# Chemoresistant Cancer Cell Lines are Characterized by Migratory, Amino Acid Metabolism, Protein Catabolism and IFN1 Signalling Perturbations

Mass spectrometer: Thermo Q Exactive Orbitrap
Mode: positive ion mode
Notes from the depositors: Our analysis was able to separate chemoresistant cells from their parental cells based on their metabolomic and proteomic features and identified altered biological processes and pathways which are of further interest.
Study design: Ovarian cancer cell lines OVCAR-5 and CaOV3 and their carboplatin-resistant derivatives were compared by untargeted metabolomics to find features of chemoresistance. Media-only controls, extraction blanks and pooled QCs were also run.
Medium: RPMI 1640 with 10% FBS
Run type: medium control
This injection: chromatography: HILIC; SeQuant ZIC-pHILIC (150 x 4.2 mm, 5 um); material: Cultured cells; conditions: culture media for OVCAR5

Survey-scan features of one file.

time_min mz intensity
3.25 675.6754 6.8e6
3.25 340.3471 5.3e6
3.25 415.3417 3.8e6
3.26 316.2844 4.7e6
3.26 226.1802 4.1e6
3.28 615.5747 4.8e6
3.29 338.3415 1.7e8
3.29 714.6049 3.7e7
3.29 359.3154 3.7e7
3.29 450.3790 2.4e7
3.29 355.3681 9.7e6
3.29 713.6084 8.6e6
3.29 810.5987 5.1e6
3.29 374.3260 4.5e6
3.29 354.3366 3.7e6
3.29 352.3212 3.6e6
3.31 376.3418 8.5e7
3.31 299.2580 7.5e6
3.31 423.3510 5.5e6
3.31 786.5980 4.7e6
3.31 391.3231 4.4e6
3.33 341.3043 9.8e6
3.33 336.3263 5.9e6
3.33 373.2946 5.7e6
3.34 394.2890 1.4e8
3.37 376.2589 1.0e8
3.37 788.6138 6.7e6
3.39 355.2844 5.1e6
3.39 751.5090 4.6e6
3.40 1143.7899 4.0e6
3.42 768.5371 6.6e7
3.42 395.2924 2.0e7
3.42 390.3212 1.8e7
3.43 393.2856 5.7e8
3.43 387.3102 3.9e8
3.43 404.3368 4.1e7
3.43 422.3476 2.1e7
3.43 279.1590 6.1e6
3.45 369.2997 2.8e7
3.45 760.5835 1.6e7
3.45 409.2928 1.4e7
3.45 313.2730 6.8e6
3.45 357.3001 4.3e6
3.45 85.3930 3.8e6
3.46 393.3392 4.3e6
3.48 405.3419 9.0e6
3.49 703.5739 2.0e7
3.51 348.3106 3.6e7
3.51 687.5765 1.3e7
3.51 685.5767 7.9e6
3.51 382.3007 5.0e6
3.51 354.2676 3.7e6
3.51 414.2850 3.6e6
3.51 286.2377 3.6e6
3.52 701.5572 4.6e6
3.52 332.2876 4.3e6
3.60 367.1319 3.9e8
3.60 429.0541 3.4e6
3.61 389.1145 6.7e6
3.67 272.1855 8.3e6
3.67 526.3773 4.2e6
3.67 658.5423 3.9e6
3.67 255.1588 3.8e6
3.69 524.3713 6.9e7
3.69 686.5733 3.2e7
3.69 331.2841 2.1e7
3.69 288.2532 9.9e6
3.69 510.3556 5.2e6
3.70 523.3593 1.3e7
3.72 421.3166 4.5e6
3.73 228.1957 1.1e7
3.78 496.3399 8.6e7
3.78 522.3558 4.4e7
3.78 525.3747 2.1e7
3.81 207.1591 5.5e7
3.81 224.1856 4.7e7
3.81 686.2305 9.2e6
3.81 494.3251 3.5e6
3.82 352.1323 1.4e8
3.82 91.0546 7.1e6
3.84 335.1058 3.4e8
3.84 160.0427 1.1e8
3.84 176.0705 4.1e7
3.84 114.0372 6.9e6
3.84 691.1855 4.6e6
3.84 307.1111 4.0e6
3.85 357.0877 3.0e7
3.87 480.3453 3.9e6
3.88 340.2595 5.5e6
3.88 520.3379 3.7e6
3.96 172.0968 4.9e6
4.00 739.6054 4.1e6
4.02 381.2973 2.3e7
4.06 680.4771 9.2e6
4.11 696.5375 6.1e6
4.12 192.1020 4.8e6
4.15 680.5193 6.0e6
4.17 388.2537 3.6e6
4.20 340.2593 7.8e6
4.23 558.4537 3.2e7
4.23 587.4885 9.9e6
4.23 557.4569 8.0e6
4.26 453.3435 9.7e7
4.26 470.3701 3.3e7
4.26 344.2275 6.1e6
4.27 352.1322 1.1e8
4.27 244.2013 3.7e7
4.27 309.1266 1.9e7
4.27 259.2201 1.3e7
4.27 475.3256 7.7e6
4.27 300.2015 6.8e6
4.27 633.2406 5.9e6
4.27 355.1317 5.0e6
4.27 244.1904 5.0e6
4.27 202.0863 4.6e6
4.29 325.1214 5.4e7
4.29 185.1537 2.1e7
4.29 599.4013 1.8e7
4.29 220.1907 1.6e7
4.29 395.2149 1.5e7
4.29 167.1431 1.3e7
4.29 203.1642 1.3e7
4.29 515.1696 1.2e7
4.29 454.1101 8.6e6
4.29 616.4272 6.5e6
4.29 307.1111 5.8e6
4.29 236.1856 5.0e6
4.29 425.1375 4.9e6
4.29 149.1326 4.6e6
4.29 430.3340 4.5e6
4.29 462.3491 4.2e6
4.29 347.1034 4.1e6
4.29 219.1590 3.6e6
4.30 373.2330 2.6e8
4.30 227.1754 9.1e7
4.30 586.4854 2.9e7
4.30 585.4885 6.8e6
4.33 340.2594 5.7e6
4.35 353.2659 1.4e7
4.35 481.2113 6.9e6
4.35 711.5740 4.1e6
4.35 739.6054 3.6e6
4.35 332.2876 3.6e6
4.38 349.2645 5.7e6
4.38 195.1228 3.5e6
4.44 194.0812 3.3e7
4.55 615.5743 3.8e6
4.67 180.0655 1.0e7
4.70 234.0770 3.9e6
4.71 174.0761 1.0e7
4.71 128.0707 6.3e6
4.71 615.4031 5.6e6
4.82 171.1129 7.0e6
4.99 144.9632 3.6e6
5.00 375.0982 1.6e7
5.05 353.1162 2.1e8
5.05 705.2251 1.3e7
5.05 727.2073 7.3e6
5.05 214.0908 4.6e6
5.09 355.1128 8.3e6
5.11 212.0951 9.8e7
5.11 144.9976 3.5e6
5.14 309.1265 9.7e6
5.18 146.9851 4.7e6
5.18 136.0757 4.1e6
5.20 160.0425 9.1e6
5.20 144.9869 8.5e6
5.20 144.9940 6.4e6
5.21 121.9663 5.5e6
5.23 178.0863 1.9e7
5.23 144.9631 4.0e6
5.23 788.6145 3.6e6
5.24 335.1058 2.2e7
5.24 352.1324 8.9e6
5.24 118.0864 6.7e6
5.26 192.1020 4.5e6
5.26 176.0705 3.7e6
5.32 336.1091 4.1e6
5.38 114.0915 3.9e7
5.38 144.9728 3.7e6
5.41 145.0025 3.9e6
5.47 145.9792 4.9e6
5.50 357.0877 3.5e6
5.52 235.9129 1.3e8
5.53 103.9555 3.3e7
5.55 144.9702 5.3e6
5.58 144.9822 6.3e8
5.58 105.9537 1.5e7
5.59 194.8857 8.7e6
5.62 144.9619 3.6e6
5.64 123.0554 2.7e7
5.65 144.9915 6.1e6
5.76 167.0928 3.8e6
5.83 147.9835 1.3e7
5.85 237.9111 3.0e7
5.85 144.9867 8.9e6
5.85 325.8488 6.3e6
5.86 233.9147 1.5e8
5.86 236.9170 7.5e6
5.88 220.1179 2.7e7
5.88 328.8417 6.4e6
5.89 145.0011 4.1e6
5.89 144.9602 4.0e6
5.89 242.0998 3.5e6
5.91 198.0874 5.0e6
5.99 192.8876 9.1e6
5.99 323.8507 4.9e6
6.03 283.8177 5.6e6
6.05 324.8454 9.0e7
6.05 322.8472 6.9e7
6.05 326.8436 4.1e7
6.05 281.8195 4.8e6
6.06 355.0632 5.9e6
6.50 413.7781 3.8e7
6.50 144.9869 4.6e6
6.55 411.7799 2.1e7
6.55 417.7745 8.2e6
6.56 506.7077 6.0e6
6.56 185.1537 4.0e6
6.58 415.7763 2.6e7
6.85 387.3102 3.6e6
6.90 502.7112 1.5e7
6.90 593.6420 6.0e6
6.91 591.6438 5.2e6
7.02 500.7130 7.2e6
7.15 387.2486 8.7e6
7.15 524.3712 4.9e6
7.17 701.4925 1.6e7
7.17 496.3397 1.1e7
7.18 453.3434 6.3e8
7.18 679.5105 3.3e8
7.18 470.3700 2.0e8
7.18 696.5372 7.5e7
7.18 475.3254 1.0e7
7.18 244.2012 5.5e6
7.20 227.1753 6.1e8
7.21 355.0631 2.1e8
7.21 325.1214 3.4e7
7.21 352.1323 3.2e7
7.21 453.8452 2.2e7
7.21 151.0966 9.7e6
7.21 178.0862 6.4e6
7.21 168.1232 5.4e6
7.21 267.1449 4.4e6
7.21 209.1650 3.5e6
7.23 194.0812 4.6e7
7.23 515.1697 2.7e7
7.23 180.0655 2.0e7
7.23 425.1375 1.3e7
7.23 279.0908 7.7e6
7.23 181.1085 7.6e6
7.23 174.0550 7.2e6
7.23 454.1104 6.7e6
7.23 202.1439 5.2e6
7.23 146.0601 5.0e6
7.23 372.2490 4.3e6
7.23 190.0499 4.1e6
7.23 528.2014 3.6e6
7.23 105.0336 3.6e6
7.23 211.1076 3.5e6
7.24 123.0554 8.0e8
7.24 167.0928 3.1e8
7.24 599.4010 8.2e6
7.24 174.0761 6.5e6
7.24 124.0527 4.8e6
7.24 199.9880 4.6e6
7.24 128.0707 4.6e6
7.24 168.0897 3.6e6
7.26 340.2592 2.0e8
7.26 263.0959 1.7e7
7.27 353.1162 3.6e7
7.32 130.0863 4.4e6
7.33 246.1699 4.0e6
7.41 144.9868 7.8e6
7.47 242.0998 4.6e6
7.52 221.1214 4.2e6
7.55 145.9792 5.2e6
7.61 375.0982 5.9e6
7.74 194.8857 8.1e6
7.74 275.0274 4.4e6
7.74 274.0546 3.5e6
7.76 170.0812 6.4e8
7.76 152.0706 3.3e7
7.76 134.0600 1.1e7
7.76 347.1405 3.9e6
7.77 273.0293 9.8e6
7.77 361.9618 7.3e6
7.79 170.0933 3.5e6
7.85 615.4032 6.6e6
7.95 481.2115 6.8e6
7.95 196.0639 3.9e6
7.97 232.1543 1.1e7
7.97 234.9189 7.9e6
7.97 146.0812 7.5e6
8.02 402.1263 3.7e6
8.27 237.9111 3.1e7
8.27 234.0769 1.2e7
8.27 192.8876 9.3e6
8.27 236.9170 7.3e6
8.27 144.9975 4.4e6
8.27 144.9632 4.2e6
8.35 220.0816 1.5e7
8.36 105.9537 1.4e7
8.36 144.9868 8.5e6
8.36 144.9940 5.2e6
8.36 112.0870 3.9e6
8.41 242.0999 5.8e6
8.47 375.0982 9.7e6
8.49 144.9630 3.7e6
8.50 251.0773 4.8e6
8.52 220.1179 1.4e8
8.52 214.0820 4.1e6
8.58 145.0030 3.5e6
8.59 574.2249 1.0e7
8.59 727.2073 9.1e6
8.61 705.2249 5.2e7
8.62 160.0423 6.5e6
8.62 564.2044 3.9e6
8.62 481.1751 3.7e6
8.64 353.1161 4.7e8
8.64 309.1264 2.3e7
8.64 245.0953 1.3e7
8.64 597.2052 5.1e6
8.65 335.1055 3.7e6
8.71 198.0874 7.3e7
8.73 144.9607 4.0e6
8.73 301.0356 3.8e6
8.73 145.0023 3.4e6
8.74 213.0988 1.2e7
8.76 228.2685 4.4e6
8.77 134.1177 3.6e6
8.79 144.9632 3.7e6
8.86 205.0819 3.0e7
8.86 188.0554 6.4e6
8.86 190.0709 4.4e6
8.92 290.1232 2.3e7
8.94 144.9915 5.7e6
8.97 147.9835 1.2e7
8.97 218.1386 8.7e6
8.97 328.1389 5.3e6
8.98 144.9868 8.7e6
9.02 146.0812 2.1e7
9.09 146.9803 2.8e8
9.11 144.9702 5.1e6
9.12 234.0769 9.7e6
9.14 171.0764 7.9e6
9.14 121.9663 5.9e6
9.15 144.9822 6.1e8
9.15 103.9555 3.0e7
9.18 144.0657 4.8e6
9.20 373.2330 3.8e7
9.23 229.1546 4.6e6
9.24 114.0553 5.1e6
9.30 114.0663 1.3e9
9.30 289.0467 1.2e8
9.30 227.1251 1.1e8
9.30 217.0145 3.1e7
9.30 115.0635 1.5e7
9.30 219.0127 1.3e7
9.30 325.1538 9.2e6
9.30 307.9451 8.9e6
9.30 175.9871 5.0e6
9.30 394.8793 4.6e6
9.32 305.9471 8.1e6
9.32 396.8776 6.0e6
9.33 114.0593 5.4e6
9.33 136.0481 4.1e6
9.36 114.0515 7.8e6
9.36 114.0839 3.5e6
9.50 294.1545 9.7e6
9.50 145.0012 3.8e6
9.52 144.9609 3.5e6
9.53 141.0659 5.5e6
9.59 130.1591 1.1e7
9.59 190.0710 9.8e6
9.61 377.1737 6.6e6
9.61 166.1059 5.1e6
9.65 166.1010 6.3e6
9.65 331.1652 5.6e6
9.65 269.0349 4.9e6
9.67 118.0653 5.8e6
9.67 131.0490 4.2e6
9.68 166.0863 1.0e9
9.68 120.0809 2.4e8
9.68 149.0598 6.1e6
9.70 176.1135 3.9e7
9.70 129.1047 7.5e6
9.70 103.0543 7.0e6
9.71 166.0632 3.5e6
9.74 295.1287 8.6e6
9.74 166.0673 3.5e6
9.80 184.1182 3.8e6
9.82 171.1129 8.2e6
9.91 137.0458 3.7e7
9.92 159.0278 1.0e7
9.92 281.0741 3.4e6
9.97 268.1402 4.8e6
9.97 217.1180 4.5e6
10.00 112.0507 5.5e6
10.01 130.0600 3.7e6
